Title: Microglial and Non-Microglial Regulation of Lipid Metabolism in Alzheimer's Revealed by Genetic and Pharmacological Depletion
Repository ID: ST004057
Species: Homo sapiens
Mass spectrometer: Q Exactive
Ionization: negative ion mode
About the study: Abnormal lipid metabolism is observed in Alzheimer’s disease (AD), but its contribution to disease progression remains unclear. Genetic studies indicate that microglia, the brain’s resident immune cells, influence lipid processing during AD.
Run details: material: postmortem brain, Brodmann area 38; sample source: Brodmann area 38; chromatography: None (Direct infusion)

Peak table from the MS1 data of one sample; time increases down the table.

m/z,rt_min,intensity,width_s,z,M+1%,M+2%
869.528,2.19,5.6e4,3,-,-,-
607.379,2.19,5.3e4,4,-,-,-
606.335,2.21,6.2e4,6,-,-,-
930.526,2.21,5.7e4,5,-,-,-
951.527,2.22,4.7e4,4,-,-,-
665.434,2.23,7.4e4,7,-,-,-
736.435,2.23,6.6e4,5,-,-,-
935.661,2.23,6.5e4,4,-,-,-
753.985,2.23,5.0e4,3,-,-,-
724.427,2.25,7.0e4,7,-,-,-
752.507,2.25,6.8e4,13,-,-,-
753.483,2.26,6.9e4,18,-,-,-
752.475,2.26,6.7e4,12,-,-,-
885.495,2.27,7.5e4,5,-,-,-
995.472,2.27,6.9e4,4,-,-,-
595.883,2.27,6.7e4,5,-,-,-
822.573,2.27,6.3e4,15,-,-,-
754.423,2.27,6.0e4,9,-,-,-
581.429,2.27,5.8e4,3,-,-,-
807.545,2.28,7.6e4,4,-,-,-
780.548,2.28,7.4e4,19,-,-,-
948.833,2.28,7.2e4,12,-,-,-
932.503,2.28,7.1e4,9,-,-,-
836.936,2.28,6.5e4,5,-,-,-
676.943,2.28,6.4e4,7,-,-,-
709.937,2.28,5.8e4,3,-,-,-
881.493,2.29,7.6e4,12,-,-,-
572.476,2.29,5.6e4,3,-,-,-
932.468,2.29,5.3e4,6,-,-,-
629.541,2.29,6.9e4,10,-,-,-
857.460,2.29,6.8e4,6,-,-,-
643.428,2.29,5.6e4,5,-,-,-
802.513,2.30,6.9e4,10,-,-,-
922.648,2.31,6.4e4,8,-,-,-
729.557,2.31,6.4e4,6,-,-,-
563.518,2.31,5.9e4,8,-,-,-
827.450,2.31,5.2e4,6,-,-,-
844.540,2.32,6.8e4,8,-,-,-
843.531,2.32,6.4e4,3,-,-,-
855.494,2.32,6.4e4,7,-,-,-
635.370,2.32,6.3e4,8,-,-,-
683.496,2.32,6.3e4,3,-,-,-
646.366,2.32,6.1e4,5,-,-,-
852.494,2.32,6.1e4,4,-,-,-
835.567,2.32,6.0e4,5,-,-,-
650.361,2.32,5.7e4,4,-,-,-
652.340,2.32,5.7e4,4,-,-,-
701.415,2.32,5.4e4,4,-,-,-
674.478,2.34,7.5e4,26,-,-,-
768.386,2.34,6.8e4,2,-,-,-
688.376,2.34,6.8e4,8,-,-,-
588.488,2.34,6.5e4,10,-,-,-
673.388,2.35,5.8e4,4,-,-,-
606.336,2.37,4.7e4,4,-,-,-
736.434,2.38,7.0e4,8,-,-,-
634.331,2.38,6.9e4,4,-,-,-
823.561,2.38,6.7e4,3,-,-,-
854.547,2.38,5.9e4,10,-,-,-
709.365,2.38,5.3e4,3,-,-,-
647.612,2.39,7.9e4,5,-,-,-
776.517,2.39,7.7e4,21,-,-,-
716.408,2.41,7.7e4,8,-,-,-
745.552,2.41,7.0e4,3,-,-,-
648.382,2.41,7.0e4,5,-,-,-
672.382,2.41,6.4e4,5,-,-,-
864.530,2.41,4.9e4,6,-,-,-
995.472,2.42,7.8e4,10,-,-,-
826.511,2.42,7.7e4,20,-,-,-
624.948,2.42,7.3e4,8,-,-,-
658.402,2.42,7.2e4,8,-,-,-
572.476,2.42,6.6e4,5,-,-,-
885.588,2.42,6.1e4,6,-,-,-
750.476,2.42,7.6e4,8,-,-,-
718.460,2.42,7.2e4,19,-,-,-
559.467,2.42,6.2e4,6,-,-,-
586.309,2.43,5.7e4,5,-,-,-
836.936,2.44,7.6e4,6,-,-,-
869.528,2.44,7.5e4,17,-,-,-
849.505,2.44,7.2e4,6,-,-,-
893.530,2.44,6.7e4,8,-,-,-
752.474,2.44,6.0e4,6,-,-,-
567.530,2.45,7.3e4,4,-,-,-
919.537,2.45,6.2e4,5,-,-,-
932.501,2.46,6.5e4,3,-,-,-
901.518,2.47,7.5e4,5,-,-,-
852.528,2.47,5.7e4,7,-,-,-
759.973,2.48,7.3e4,7,-,-,-
724.426,2.48,7.1e4,7,-,-,-
688.376,2.48,6.4e4,6,-,-,-
855.495,2.49,7.6e4,14,-,-,-
698.464,2.50,7.4e4,6,-,-,-
625.939,2.50,5.7e4,7,-,-,-
951.527,2.51,7.8e4,9,-,-,-
822.572,2.51,7.4e4,8,-,-,-
634.330,2.51,7.1e4,4,-,-,-
736.398,2.51,5.1e4,5,-,-,-
820.527,2.52,7.6e4,3,-,-,-
922.648,2.52,6.9e4,7,-,-,-
908.529,2.52,6.6e4,5,-,-,-
700.478,2.53,7.7e4,7,-,-,-
